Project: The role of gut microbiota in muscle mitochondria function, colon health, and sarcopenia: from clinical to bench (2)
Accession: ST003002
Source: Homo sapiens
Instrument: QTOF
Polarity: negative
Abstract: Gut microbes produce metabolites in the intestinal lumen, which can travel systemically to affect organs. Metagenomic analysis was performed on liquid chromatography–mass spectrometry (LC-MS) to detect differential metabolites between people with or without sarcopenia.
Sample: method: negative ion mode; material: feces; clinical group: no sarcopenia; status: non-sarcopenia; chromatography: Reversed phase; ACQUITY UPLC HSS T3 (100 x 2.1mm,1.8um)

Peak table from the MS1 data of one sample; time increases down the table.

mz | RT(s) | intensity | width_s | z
310.000 | 212 | 7.0e2 | 2 | -
248.009 | 212 | 5.7e2 | 2 | -
272.054 | 212 | 5.2e2 | 3 | -
290.994 | 212 | 4.0e2 | 2 | -
128.051 | 212 | 8.5e2 | 3 | -
275.027 | 212 | 7.9e2 | 2 | -
201.113 | 212 | 7.1e2 | 41 | -
383.042 | 212 | 7.0e2 | 3 | -
118.066 | 212 | 4.3e2 | 2 | -
315.087 | 212 | 3.6e2 | 4 | -
347.113 | 213 | 7.8e2 | 3 | -
863.179 | 213 | 4.2e2 | 4 | -
255.124 | 213 | 4.0e2 | 3 | -
351.974 | 213 | 5.8e2 | 3 | -
175.098 | 213 | 5.7e2 | 2 | -
281.248 | 213 | 3.0e2 | 3 | -
385.954 | 214 | 6.9e2 | 3 | -
387.952 | 214 | 6.1e2 | 3 | -
229.144 | 214 | 4.4e2 | 2 | -
119.037 | 214 | 4.3e2 | 27 | -
349.977 | 214 | 7.1e2 | 3 | -
89.007 | 214 | 3.3e2 | 15 | -
185.875 | 214 | 3.1e2 | 3 | -
159.066 | 215 | 1.2e3 | 3 | -
285.929 | 215 | 9.2e2 | 20 | -
215.093 | 215 | 5.6e2 | 5 | -
321.904 | 215 | 4.8e2 | 17 | -
347.150 | 215 | 3.8e2 | 2 | -
331.154 | 215 | 5.1e2 | 3 | -
181.838 | 215 | 2.8e2 | 4 | -
323.902 | 216 | 4.5e2 | 21 | -
119.947 | 217 | 3.9e2 | 33 | -
285.170 | 217 | 1.1e3 | 4 | -
305.105 | 218 | 9.1e2 | 3 | -
269.952 | 218 | 8.3e2 | 21 | -
361.138 | 218 | 5.0e2 | 2 | -
97.961 | 218 | 3.5e2 | 6 | -
358.197 | 218 | 6.5e2 | 4 | -
121.029 | 218 | 5.7e2 | 4 | -
217.108 | 219 | 6.0e2 | 3 | -
259.118 | 219 | 3.0e2 | 3 | -
107.051 | 219 | 1.1e3 | 2 | -
331.931 | 219 | 7.3e2 | 3 | -
333.928 | 219 | 5.0e2 | 2 | -
205.051 | 219 | 4.5e2 | 2 | -
281.248 | 219 | 2.8e2 | 3 | -
253.071 | 220 | 9.6e2 | 3 | -
271.948 | 220 | 4.8e2 | 22 | -
331.119 | 220 | 4.1e2 | 4 | -
217.851 | 220 | 4.1e2 | 10 | -
357.122 | 220 | 7.6e2 | 3 | -
259.145 | 220 | 5.6e2 | 2 | -
209.082 | 220 | 3.6e2 | 3 | -
333.134 | 220 | 3.4e2 | 3 | -
384.140 | 221 | 6.1e2 | 2 | -
523.180 | 221 | 4.2e2 | 2 | -
189.858 | 221 | 2.9e2 | 11 | -
131.072 | 221 | 5.3e2 | 4 | -
256.822 | 221 | 3.8e2 | 29 | -
194.956 | 221 | 2.8e2 | 5 | -
316.166 | 222 | 5.2e2 | 3 | -
241.107 | 222 | 1.2e3 | 3 | -
351.993 | 222 | 7.7e2 | 3 | -
389.967 | 222 | 6.4e2 | 2 | -
387.969 | 222 | 6.1e2 | 2 | -
423.260 | 222 | 4.9e2 | 2 | -
263.105 | 222 | 4.8e2 | 2 | -
201.025 | 222 | 3.7e2 | 11 | -
353.991 | 223 | 3.9e2 | 2 | -
393.892 | 223 | 2.6e2 | 4 | -
254.949 | 223 | 3.6e2 | 9 | -
145.863 | 223 | 3.4e2 | 3 | -
181.839 | 223 | 2.7e2 | 3 | -
203.832 | 224 | 5.1e2 | 88 | -
255.232 | 224 | 2.9e2 | 9 | -
504.222 | 225 | 4.2e2 | 2 | -
245.895 | 225 | 3.2e2 | 12 | -
261.133 | 226 | 6.3e2 | 3 | -
111.082 | 226 | 1.1e3 | 3 | -
309.133 | 226 | 1.1e3 | 3 | -
400.037 | 226 | 1.0e3 | 2 | -
374.144 | 226 | 6.1e2 | 3 | -
297.947 | 226 | 5.9e2 | 3 | -
333.923 | 226 | 5.8e2 | 3 | -
195.064 | 226 | 4.4e2 | 2 | -
161.061 | 226 | 4.0e2 | 3 | -
345.110 | 226 | 3.1e2 | 2 | -
253.827 | 226 | 2.3e2 | 4 | -
372.128 | 227 | 5.1e2 | 3 | -
135.046 | 227 | 3.5e2 | 3 | -
99.082 | 227 | 6.3e2 | 32 | -
1036.992 | 227 | 2.6e2 | 16 | -
244.065 | 228 | 8.0e2 | 4 | -
165.056 | 228 | 9.8e2 | 3 | -
113.989 | 228 | 2.6e2 | 5 | -
453.270 | 229 | 6.8e2 | 3 | -
350.063 | 229 | 7.7e2 | 4 | -
275.067 | 229 | 6.4e2 | 3 | -
259.072 | 229 | 5.7e2 | 2 | -
215.083 | 230 | 1.2e3 | 4 | -
